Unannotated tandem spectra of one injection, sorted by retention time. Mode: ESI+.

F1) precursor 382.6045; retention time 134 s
84.0179 ... 104 | 84.0542 ... 84 | 102.0255 ... 157 | 110.0408 ... 71 | 147.0758 ... 146 | 167.0415 ... 339 | 185.0488 ... 121 | 195.0303 ... 210 |
196.0157 ... 290 | 213.0373 ... 77 | 217.0830 ... 196 | 244.1111 ... 1000 | 245.0752 ... 81 | 245.1136 ... 116 | 259.0175 ... 256 | 277.0240 ... 112 |
342.1101 ... 107 | 363.0994 ... 91

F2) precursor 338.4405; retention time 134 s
83.0336 ... 84 | 84.0170 ... 108 | 84.0540 ... 481 | 104.0237 ... 73 | 110.0404 ... 1000 | 120.0485 ... 201 | 129.0687 ... 258 | 130.0529 ... 148 |
147.0771 ... 223 | 217.0842 ... 153 | 226.0792 ... 187 | 226.1031 ... 77 | 240.0724 ... 128 | 244.1112 ... 880 | 245.0800 ... 74 | 245.1105 ... 80 |
274.0945 ... 94 | 312.0839 ... 157

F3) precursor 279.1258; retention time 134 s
84.0185 ... 133 | 84.0546 ... 295 | 85.0579 ... 79 | 86.0691 ... 184 | 111.0602 ... 44 | 116.0389 ... 1000 | 117.0432 ... 71 | 129.0687 ... 768 |
138.0950 ... 66 | 139.0507 ... 60 | 181.0936 ... 63 | 185.1193 ... 86 | 208.1128 ... 125 | 227.0869 ... 45 | 230.0999 ... 371 | 238.1049 ... 58 |
256.1092 ... 108 | 257.1082 ... 49

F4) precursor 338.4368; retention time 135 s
84.0537 ... 303 | 104.0219 ... 113 | 110.0397 ... 647 | 120.0475 ... 112 | 129.0671 ... 238 | 130.0505 ... 104 | 147.0757 ... 222 | 217.0816 ... 157 |
226.0756 ... 232 | 226.0983 ... 115 | 240.0697 ... 162 | 244.1086 ... 1000 | 245.0735 ... 112 | 245.1110 ... 123 | 266.0993 ... 85 | 274.0911 ... 117 |
298.0873 ... 109 | 312.0824 ... 128

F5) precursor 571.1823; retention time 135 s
86.0689 ... 34 | 197.0810 ... 31 | 213.0367 ... 48 | 215.0891 ... 178 | 230.0597 ... 1000 | 231.0621 ... 96 | 243.0767 ... 148 | 329.1074 ... 87 |
342.1249 ... 59 | 571.1840 ... 34

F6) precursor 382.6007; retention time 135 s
84.0169 ... 254 | 84.0535 ... 163 | 86.0683 ... 152 | 102.0252 ... 147 | 110.0396 ... 356 | 120.0468 ... 138 | 129.0671 ... 182 | 147.0754 ... 208 |
167.0401 ... 414 | 181.0510 ... 139 | 195.0271 ... 247 | 196.0127 ... 330 | 217.0814 ... 244 | 244.1088 ... 1000 | 259.0141 ... 182 | 266.0621 ... 191 |
342.1082 ... 162 | 363.0938 ... 291

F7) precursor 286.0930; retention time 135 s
84.0167 ... 313 | 84.0538 ... 313 | 86.0692 ... 828 | 87.0280 ... 163 | 102.0260 ... 154 | 106.0202 ... 170 | 116.0367 ... 147 | 120.0470 ... 393 |
129.0665 ... 140 | 197.0853 ... 234 | 201.0747 ... 177 | 213.0356 ... 388 | 214.0383 ... 179 | 215.0878 ... 1000 | 217.0831 ... 172 | 230.0657 ... 163 |
243.0764 ... 763 | 244.0767 ... 218

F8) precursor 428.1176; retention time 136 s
84.0166 ... 199 | 86.0683 ... 305 | 101.0398 ... 207 | 104.0213 ... 180 | 110.0385 ... 629 | 155.0523 ... 215 | 166.0181 ... 161 | 183.1015 ... 222 |
211.0905 ... 138 | 217.0648 ... 477 | 235.0626 ... 172 | 241.0531 ... 132 | 266.0605 ... 153 | 269.0424 ... 480 | 296.0919 ... 175 | 314.0936 ... 201 |
380.0820 ... 1000 | 397.0696 ... 211

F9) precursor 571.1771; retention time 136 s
86.0690 ... 56 | 110.0399 ... 41 | 120.0464 ... 75 | 197.0795 ... 40 | 213.0351 ... 61 | 215.0863 ... 226 | 217.0817 ... 33 | 230.0570 ... 1000 |
231.0585 ... 79 | 243.0742 ... 142 | 245.0719 ... 66 | 314.0949 ... 66 | 329.1013 ... 54 | 331.0830 ... 56 | 342.1192 ... 47 | 428.1086 ... 50 |
571.1798 ... 33

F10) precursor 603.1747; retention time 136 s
98.0295 ... 25 | 129.0647 ... 18 | 130.0132 ... 58 | 136.0382 ... 99 | 147.0368 ... 164 | 169.0892 ... 72 | 197.0790 ... 89 | 227.0466 ... 38 |
233.0695 ... 58 | 244.0701 ... 549 | 245.0720 ... 45 | 261.0557 ... 22 | 360.1095 ... 38 | 361.1079 ... 30 | 407.0952 ... 104 | 408.0965 ... 20 |
504.1296 ... 70 | 603.1735 ... 1000

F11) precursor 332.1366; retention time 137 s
86.0670 ... 758 | 87.0708 ... 36 | 118.0512 ... 80 | 125.0715 ... 31 | 142.0819 ... 57 | 173.0817 ... 51 | 187.0949 ... 665 | 188.0983 ... 55 |
197.0768 ... 58 | 201.0711 ... 81 | 215.0838 ... 795 | 216.0871 ... 70 | 219.0780 ... 1000 | 220.0800 ... 79 | 229.0583 ... 36 | 263.0728 ... 53 |
314.1307 ... 83 | 332.1324 ... 80

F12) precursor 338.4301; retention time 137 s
84.0517 ... 461 | 104.0201 ... 88 | 110.0373 ... 908 | 120.0448 ... 151 | 129.0640 ... 250 | 130.0487 ... 125 | 147.0718 ... 317 | 198.0539 ... 79 |
217.0766 ... 179 | 226.0718 ... 275 | 240.0644 ... 266 | 244.1040 ... 1000 | 245.0851 ... 123 | 245.1055 ... 119 | 266.0924 ... 112 | 274.0847 ... 153 |
298.0795 ... 143 | 312.0720 ... 109

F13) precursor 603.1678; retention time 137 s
86.0673 ... 20 | 130.0122 ... 42 | 136.0364 ... 81 | 147.0354 ... 121 | 169.0875 ... 77 | 197.0782 ... 108 | 227.0471 ... 22 | 233.0694 ... 51 |
244.0683 ... 539 | 245.0717 ... 60 | 261.0576 ... 35 | 360.1064 ... 34 | 407.0935 ... 69 | 408.0931 ... 22 | 457.1319 ... 22 | 504.1230 ... 44 |
505.1200 ... 20 | 603.1684 ... 1000

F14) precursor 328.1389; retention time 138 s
86.0675 ... 30 | 169.0866 ... 92 | 185.1146 ... 44 | 197.0741 ... 116 | 229.0937 ... 1000 | 230.0969 ... 122 | 328.1385 ... 222

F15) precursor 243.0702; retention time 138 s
84.0147 ... 843 | 86.0667 ... 833 | 87.0724 ... 45 | 113.0319 ... 39 | 132.0623 ... 1000 | 133.0643 ... 89 | 141.0254 ... 40 | 197.0749 ... 971 |
198.0777 ... 61 | 225.0598 ... 37 | 243.0700 ... 612

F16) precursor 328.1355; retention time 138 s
169.0846 ... 94 | 197.0728 ... 134 | 229.0915 ... 1000 | 230.0942 ... 133 | 328.1357 ... 288

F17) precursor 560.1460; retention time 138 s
86.0650 ... 93 | 140.0280 ... 55 | 168.0174 ... 30 | 203.0460 ... 223 | 217.0581 ... 1000 | 218.0617 ... 100 | 231.0337 ... 268 | 330.1136 ... 88 |
344.0906 ... 89 | 560.1451 ... 30

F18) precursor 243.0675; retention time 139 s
83.0300 ... 51 | 84.0140 ... 494 | 84.0508 ... 51 | 85.0162 ... 127 | 86.0656 ... 1000 | 103.0176 ... 35 | 132.0615 ... 757 | 141.0237 ... 57 |
141.0717 ... 45 | 168.0424 ... 45 | 186.0436 ... 54 | 195.0416 ... 40 | 196.0959 ... 33 | 197.0728 ... 732 | 198.0704 ... 89 | 199.0445 ... 33 |
233.0895 ... 54 | 243.0687 ... 324

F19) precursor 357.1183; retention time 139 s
84.0139 ... 760 | 84.0511 ... 366 | 86.0646 ... 1000 | 102.0206 ... 693 | 110.0351 ... 203 | 120.0427 ... 272 | 129.0614 ... 646 | 130.0111 ... 354 |
143.0759 ... 240 | 148.0148 ... 718 | 156.0921 ... 210 | 183.0978 ... 196 | 189.0682 ... 270 | 215.0890 ... 196 | 226.0561 ... 386 | 229.0543 ... 307 |
243.0666 ... 406 | 261.0748 ... 290

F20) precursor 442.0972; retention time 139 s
84.0126 ... 917 | 84.0485 ... 266 | 86.0643 ... 943 | 101.0369 ... 315 | 102.0185 ... 570 | 110.0340 ... 894 | 116.0321 ... 662 | 129.0603 ... 451 |
140.0278 ... 267 | 155.0328 ... 209 | 185.0370 ... 206 | 199.0121 ... 201 | 203.0431 ... 1000 | 213.0623 ... 299 | 217.0189 ... 436 | 235.0520 ... 181 |
245.0069 ... 643 | 272.0845 ... 340

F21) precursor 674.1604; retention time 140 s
130.0066 ... 63 | 136.0311 ... 41 | 143.0714 ... 50 | 147.0294 ... 187 | 171.0596 ... 32 | 227.0353 ... 51 | 233.0598 ... 152 | 244.0574 ... 1000 |
245.0600 ... 107 | 261.0472 ... 75 | 268.0870 ... 48 | 431.1055 ... 48 | 504.1022 ... 680 | 505.1052 ... 176 | 674.1595 ... 221

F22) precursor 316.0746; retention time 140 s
84.0120 ... 104 | 84.0476 ... 63 | 104.0162 ... 146 | 112.0482 ... 225 | 120.0390 ... 77 | 129.0587 ... 117 | 141.0571 ... 80 | 183.0690 ... 203 |
185.0341 ... 58 | 188.0373 ... 193 | 195.0175 ... 121 | 200.0902 ... 273 | 213.0243 ... 219 | 227.0467 ... 112 | 229.0866 ... 291 | 255.0337 ... 102 |
272.0552 ... 1000 | 273.0577 ... 114

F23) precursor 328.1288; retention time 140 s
86.0634 ... 189 | 139.0781 ... 50 | 169.0817 ... 106 | 183.0538 ... 54 | 183.0958 ... 85 | 185.1121 ... 32 | 197.0699 ... 70 | 211.0791 ... 126 |
212.0833 ... 32 | 215.0749 ... 1000 | 216.0783 ... 159 | 229.0869 ... 552 | 230.0870 ... 104 | 328.1306 ... 342

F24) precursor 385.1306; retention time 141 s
86.0627 ... 50 | 127.0428 ... 90 | 155.0305 ... 99 | 215.0727 ... 1000 | 216.0753 ... 95 | 268.0845 ... 42 | 272.0785 ... 369 | 273.0818 ... 41 |
339.1383 ... 33 | 385.1304 ... 124

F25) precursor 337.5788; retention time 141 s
84.0108 ... 63 | 130.0056 ... 150 | 136.0288 ... 99 | 143.0700 ... 753 | 144.0729 ... 63 | 147.0277 ... 219 | 171.0585 ... 171 | 227.0329 ... 122 |
233.0567 ... 178 | 244.0546 ... 1000 | 245.0580 ... 94 | 261.0442 ... 153 | 268.0852 ... 31

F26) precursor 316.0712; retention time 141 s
84.0112 ... 210 | 84.0458 ... 116 | 86.0633 ... 279 | 102.0170 ... 98 | 104.0144 ... 240 | 112.0482 ... 140 | 120.0382 ... 175 | 129.0585 ... 338 |
130.0053 ... 381 | 141.0543 ... 133 | 183.0665 ... 241 | 188.0325 ... 127 | 200.0883 ... 387 | 213.0222 ... 180 | 227.0465 ... 158 | 229.0863 ... 286 |
255.0318 ... 117 | 272.0524 ... 1000

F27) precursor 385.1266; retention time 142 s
86.0618 ... 49 | 127.0415 ... 83 | 155.0292 ... 86 | 169.0772 ... 32 | 215.0704 ... 1000 | 216.0733 ... 105 | 268.0821 ... 45 | 272.0757 ... 402 |
273.0785 ... 49 | 339.1344 ... 33 | 385.1265 ... 141

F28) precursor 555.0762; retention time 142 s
120.0375 ... 140 | 136.0285 ... 141 | 245.0359 ... 1000 | 246.0390 ... 107 | 283.0557 ... 91 | 311.0422 ... 40

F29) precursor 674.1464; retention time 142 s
130.0036 ... 45 | 136.0285 ... 56 | 143.0692 ... 49 | 147.0260 ... 209 | 171.0570 ... 47 | 227.0281 ... 58 | 233.0551 ... 160 | 244.0522 ... 1000 |
245.0532 ... 156 | 261.0431 ... 57 | 268.0834 ... 57 | 332.0451 ... 45 | 403.1077 ... 32 | 431.0986 ... 51 | 504.0928 ... 716 | 505.0915 ... 198 |
506.1009 ... 36 | 674.1439 ... 214

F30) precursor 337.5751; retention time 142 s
84.0461 ... 62 | 86.0606 ... 60 | 120.0383 ... 113 | 129.0581 ... 81 | 130.0042 ... 197 | 136.0287 ... 77 | 143.0684 ... 999 | 147.0286 ... 214 |
171.0568 ... 177 | 227.0318 ... 147 | 229.0822 ... 142 | 233.0567 ... 233 | 244.0515 ... 1000 | 244.0849 ... 90 | 245.0526 ... 116 | 261.0358 ... 88 |
272.0517 ... 153 | 315.0784 ... 68

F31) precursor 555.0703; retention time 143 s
120.0366 ... 185 | 130.0023 ... 38 | 136.0273 ... 186 | 147.0247 ... 94 | 183.0875 ... 58 | 211.0744 ... 57 | 244.0497 ... 368 | 245.0336 ... 1000 |
246.0361 ... 93 | 283.0525 ... 89 | 311.0390 ... 32 | 553.1603 ... 306

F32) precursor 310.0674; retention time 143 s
84.0463 ... 99 | 86.0603 ... 55 | 101.0685 ... 40 | 104.0129 ... 868 | 105.0163 ... 60 | 120.0375 ... 153 | 129.0560 ... 115 | 130.0397 ... 155 |
147.0608 ... 188 | 199.0485 ... 41 | 217.0624 ... 159 | 226.0803 ... 92 | 244.0866 ... 1000 | 245.0687 ... 145 | 245.0860 ... 118 | 251.0381 ... 49 |
279.0238 ... 48 | 286.0727 ... 94

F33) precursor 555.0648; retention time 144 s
120.0353 ... 133 | 130.0017 ... 38 | 136.0254 ... 177 | 147.0230 ... 95 | 183.0854 ... 74 | 211.0720 ... 74 | 244.0472 ... 548 | 245.0311 ... 1000 |
246.0341 ... 110 | 283.0510 ... 97 | 310.1099 ... 33 | 343.0855 ... 36 | 553.1545 ... 414

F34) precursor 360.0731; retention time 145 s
86.0581 ... 63 | 104.0102 ... 180 | 116.0239 ... 61 | 120.0336 ... 57 | 200.0688 ... 30 | 201.0353 ... 54 | 217.0568 ... 104 | 229.0200 ... 98 |
229.0753 ... 1000 | 230.0769 ... 64 | 245.0410 ... 79 | 360.0739 ... 333

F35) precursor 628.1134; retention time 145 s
127.0364 ... 64 | 141.0476 ... 36 | 155.0227 ... 144 | 186.0546 ... 92 | 187.0024 ... 38 | 197.0557 ... 32 | 214.0409 ... 37 | 243.0463 ... 40 |
256.0377 ... 32 | 284.0237 ... 143 | 415.0741 ... 1000 | 416.0775 ... 234 | 628.1138 ... 91

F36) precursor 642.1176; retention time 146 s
115.0382 ... 85 | 118.0372 ... 37 | 143.0608 ... 31 | 198.0498 ... 85 | 212.0223 ... 41 | 226.0354 ... 255 | 229.0342 ... 35 | 240.9937 ... 32 |
355.0345 ... 89 | 357.0491 ... 55 | 396.0813 ... 42 | 455.0504 ... 37 | 472.0719 ... 1000 | 473.0748 ... 208 | 525.0806 ... 109 | 642.1172 ... 169

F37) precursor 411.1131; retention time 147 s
86.0578 ... 51 | 98.0537 ... 49 | 112.0651 ... 73 | 139.0678 ... 67 | 141.0835 ... 35 | 153.0421 ... 297 | 167.0551 ... 40 | 169.0684 ... 177 |
181.0278 ... 78 | 195.0392 ... 159 | 197.0549 ... 389 | 215.0591 ... 1000 | 216.0624 ... 111 | 294.0766 ... 46 | 298.0687 ... 619 | 299.0718 ... 67 |
365.1241 ... 68 | 411.1133 ... 326

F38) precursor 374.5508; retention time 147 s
84.0052 ... 62 | 84.0415 ... 61 | 102.0102 ... 73 | 104.0068 ... 96 | 120.0305 ... 58 | 129.0493 ... 81 | 130.0334 ... 57 | 147.0542 ... 120 |
167.0159 ... 682 | 168.0190 ... 57 | 185.0202 ... 297 | 215.0021 ... 129 | 217.0507 ... 175 | 226.0692 ... 75 | 233.0071 ... 452 | 244.0737 ... 1000 |
245.0602 ... 129 | 260.9918 ... 49

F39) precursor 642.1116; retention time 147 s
86.0563 ... 47 | 115.0374 ... 87 | 118.0363 ... 36 | 136.0202 ... 38 | 143.0604 ... 43 | 198.0488 ... 77 | 226.0327 ... 266 | 229.0307 ... 41 |
245.0206 ... 140 | 355.0316 ... 94 | 357.0450 ... 46 | 396.0797 ... 44 | 472.0676 ... 1000 | 473.0697 ... 286 | 525.0743 ... 120 | 624.1063 ... 39 |
640.1366 ... 53 | 642.1106 ... 173

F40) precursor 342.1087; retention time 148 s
86.0555 ... 121 | 183.0755 ... 58 | 211.0619 ... 90 | 229.0657 ... 1000 | 230.0679 ... 97 | 342.1094 ... 224

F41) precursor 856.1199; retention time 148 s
127.0319 ... 116 | 155.0174 ... 364 | 186.0491 ... 157 | 186.9978 ... 48 | 197.0506 ... 49 | 229.0668 ... 52 | 256.0286 ... 128 | 284.0154 ... 1000 |
285.0190 ... 99 | 300.0411 ... 59 | 369.0740 ... 226 | 397.0576 ... 294 | 496.0880 ... 61 | 610.0898 ... 122 | 643.0888 ... 610 | 644.0901 ... 191 |
709.1212 ... 104 | 856.1192 ... 841

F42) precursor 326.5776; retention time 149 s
84.0029 ... 67 | 86.0549 ... 359 | 101.0246 ... 31 | 129.9937 ... 154 | 147.0142 ... 234 | 169.0636 ... 262 | 185.0892 ... 451 | 186.0919 ... 46 |
191.0686 ... 37 | 197.0488 ... 151 | 211.0589 ... 39 | 213.0740 ... 188 | 227.0124 ... 154 | 244.0323 ... 1000 | 245.0344 ... 101 | 310.0919 ... 135

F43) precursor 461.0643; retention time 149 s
157.0317 ... 107 | 205.0178 ... 143 | 229.0632 ... 1000 | 230.0660 ... 115 | 233.0012 ... 50

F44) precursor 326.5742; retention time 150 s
84.0019 ... 42 | 86.0536 ... 264 | 128.0502 ... 35 | 129.9923 ... 89 | 147.0126 ... 193 | 169.0616 ... 177 | 185.0870 ... 409 | 186.0891 ... 39 |
191.0674 ... 34 | 197.0464 ... 149 | 211.0557 ... 31 | 213.0716 ... 183 | 227.0097 ... 144 | 244.0296 ... 1000 | 245.0321 ... 124 | 310.0876 ... 146

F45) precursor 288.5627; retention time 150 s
86.0537 ... 254 | 95.0146 ... 33 | 110.0204 ... 1000 | 111.0223 ... 55 | 116.0175 ... 815 | 117.0205 ... 47 | 138.0060 ... 44 | 161.0399 ... 42 |
178.0588 ... 232 | 206.0439 ... 31 | 223.0634 ... 387 | 224.0653 ... 41 | 251.0478 ... 468 | 252.0507 ... 79

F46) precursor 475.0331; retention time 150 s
171.0034 ... 90 | 218.9893 ... 113 | 229.0605 ... 1000 | 230.0626 ... 113 | 246.9740 ... 43

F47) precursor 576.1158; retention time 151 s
86.0529 ... 39 | 110.0192 ... 407 | 116.0166 ... 109 | 178.0572 ... 339 | 183.0708 ... 276 | 206.0405 ... 39 | 211.0553 ... 293 | 223.0613 ... 389 |
224.0641 ... 61 | 229.0587 ... 55 | 251.0456 ... 563 | 252.0479 ... 63 | 326.0733 ... 602 | 327.0760 ... 98 | 439.1132 ... 52 | 461.0977 ... 215 |
462.1022 ... 51 | 576.1154 ... 1000

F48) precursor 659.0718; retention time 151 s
120.0253 ... 60 | 141.0388 ... 37 | 143.0539 ... 40 | 169.0239 ... 37 | 171.0392 ... 59 | 217.0422 ... 213 | 218.0443 ... 35 | 245.0113 ... 1000 |
246.0142 ... 112 | 268.0541 ... 90 | 387.0807 ... 78 | 392.0204 ... 38 | 415.0638 ... 143 | 416.0678 ... 38 | 489.0349 ... 597 | 490.0372 ... 158 |
560.0436 ... 41 | 659.0712 ... 260

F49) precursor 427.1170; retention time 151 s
86.0531 ... 94 | 185.0844 ... 112 | 213.0692 ... 55 | 215.0479 ... 1000 | 216.0507 ... 101

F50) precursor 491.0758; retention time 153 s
136.0114 ... 282 | 229.0534 ... 1000 | 230.0562 ... 112 | 235.0408 ... 98 | 263.0241 ... 47 | 344.0335 ... 42

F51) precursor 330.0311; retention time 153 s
83.9985 ... 102 | 86.0490 ... 97 | 102.0036 ... 88 | 116.0144 ... 162 | 120.0212 ... 209 | 141.0344 ... 149 | 143.0530 ... 220 | 147.9904 ... 273 |
169.0199 ... 113 | 171.0344 ... 194 | 185.0816 ... 89 | 217.0358 ... 525 | 226.9990 ... 95 | 229.0563 ... 95 | 245.0062 ... 1000 | 268.0472 ... 311 |
273.0394 ... 85 | 316.0262 ... 84

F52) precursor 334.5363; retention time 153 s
86.0502 ... 383 | 87.9927 ... 44 | 125.0099 ... 69 | 141.0345 ... 83 | 156.0290 ... 133 | 167.0035 ... 119 | 183.0646 ... 54 | 184.0218 ... 129 |
194.9870 ... 100 | 201.0316 ... 1000 | 202.0344 ... 105 | 212.0064 ... 491 | 213.0085 ... 43 | 229.0124 ... 84 | 229.0509 ... 538 | 230.0527 ... 65 |
309.0088 ... 90 | 326.0284 ... 53

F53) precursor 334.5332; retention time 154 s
86.0489 ... 481 | 87.9916 ... 61 | 125.0076 ... 102 | 141.0335 ... 86 | 156.0267 ... 161 | 167.0031 ... 151 | 183.0619 ... 68 | 184.0211 ... 148 |
194.9855 ... 68 | 201.0298 ... 1000 | 202.0315 ... 82 | 212.0045 ... 567 | 229.0141 ... 57 | 229.0493 ... 556 | 230.0529 ... 61 | 239.0296 ... 50 |
309.0093 ... 66 | 326.0224 ... 52

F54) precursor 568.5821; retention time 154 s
86.0496 ... 76 | 115.0280 ... 44 | 129.0379 ... 78 | 132.9950 ... 36 | 197.0363 ... 32 | 198.0315 ... 73 | 212.9889 ... 78 | 226.0142 ... 165 |
230.0072 ... 1000 | 231.0103 ... 107 | 329.0334 ... 34 | 339.0494 ... 68 | 468.0340 ... 46

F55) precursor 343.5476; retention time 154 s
86.0482 ... 365 | 112.0301 ... 205 | 120.0210 ... 248 | 127.0236 ... 149 | 132.0376 ... 164 | 140.0144 ... 81 | 142.0278 ... 279 | 155.0067 ... 164 |
156.0189 ... 210 | 169.0271 ... 432 | 183.0268 ... 250 | 186.0466 ... 169 | 197.0114 ... 123 | 214.0293 ... 475 | 215.0347 ... 125 | 217.0345 ... 104 |
229.0479 ... 1000 | 230.0511 ... 105

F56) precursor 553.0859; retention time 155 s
86.0495 ... 52 | 141.0325 ... 34 | 155.0434 ... 49 | 200.0459 ... 138 | 228.0289 ... 66 | 229.0488 ... 313 | 230.0515 ... 45 | 325.0394 ... 44 |
326.0596 ... 1000 | 327.0623 ... 152

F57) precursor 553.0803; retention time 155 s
200.0439 ... 92 | 228.0263 ... 69 | 229.0463 ... 166 | 325.0361 ... 50 | 326.0562 ... 1000 | 327.0591 ... 169

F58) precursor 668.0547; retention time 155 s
125.0083 ... 47 | 167.0007 ... 104 | 184.0192 ... 67 | 194.9817 ... 49 | 201.0289 ... 92 | 212.0022 ... 344 | 213.0051 ... 53 | 229.0465 ... 581 |
230.0488 ... 76 | 239.0260 ... 43 | 309.0014 ... 85 | 326.0201 ... 43 | 423.0256 ... 44 | 440.0477 ... 1000 | 441.0495 ... 208 | 442.0525 ... 33 |
651.0344 ... 39 | 668.0550 ... 130

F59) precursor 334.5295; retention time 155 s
86.0482 ... 521 | 110.0158 ... 94 | 125.0057 ... 149 | 132.9921 ... 66 | 143.0432 ... 70 | 156.0285 ... 160 | 166.0050 ... 90 | 166.9993 ... 226 |
183.0643 ... 72 | 184.0107 ... 89 | 201.0282 ... 1000 | 202.0311 ... 132 | 212.0023 ... 553 | 229.0134 ... 96 | 229.0467 ... 535 | 230.0495 ... 95 |
309.0140 ... 74 | 326.0210 ... 89

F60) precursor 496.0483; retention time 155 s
86.0484 ... 60 | 171.0303 ... 32 | 182.9873 ... 62 | 183.0615 ... 222 | 211.0440 ... 34 | 215.0369 ... 142 | 265.9895 ... 352 | 266.9925 ... 48 |
328.0685 ... 98 | 351.0401 ... 1000 | 352.0438 ... 165 | 379.0224 ... 226 | 380.0258 ... 53 | 450.0623 ... 35 | 478.0440 ... 41 | 496.0447 ... 34

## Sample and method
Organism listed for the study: Homo sapiens
Instrument: maXis
Study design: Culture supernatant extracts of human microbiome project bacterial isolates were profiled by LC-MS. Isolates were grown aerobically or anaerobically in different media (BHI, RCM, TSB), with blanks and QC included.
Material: culture supernatant
Extract: SPE, 100% methanol elution
Setting: aerobic
Method: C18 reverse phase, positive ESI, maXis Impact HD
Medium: tryptic soy broth
Strain: Escherichia coli MS 110-3
Study: HMP cultures full set
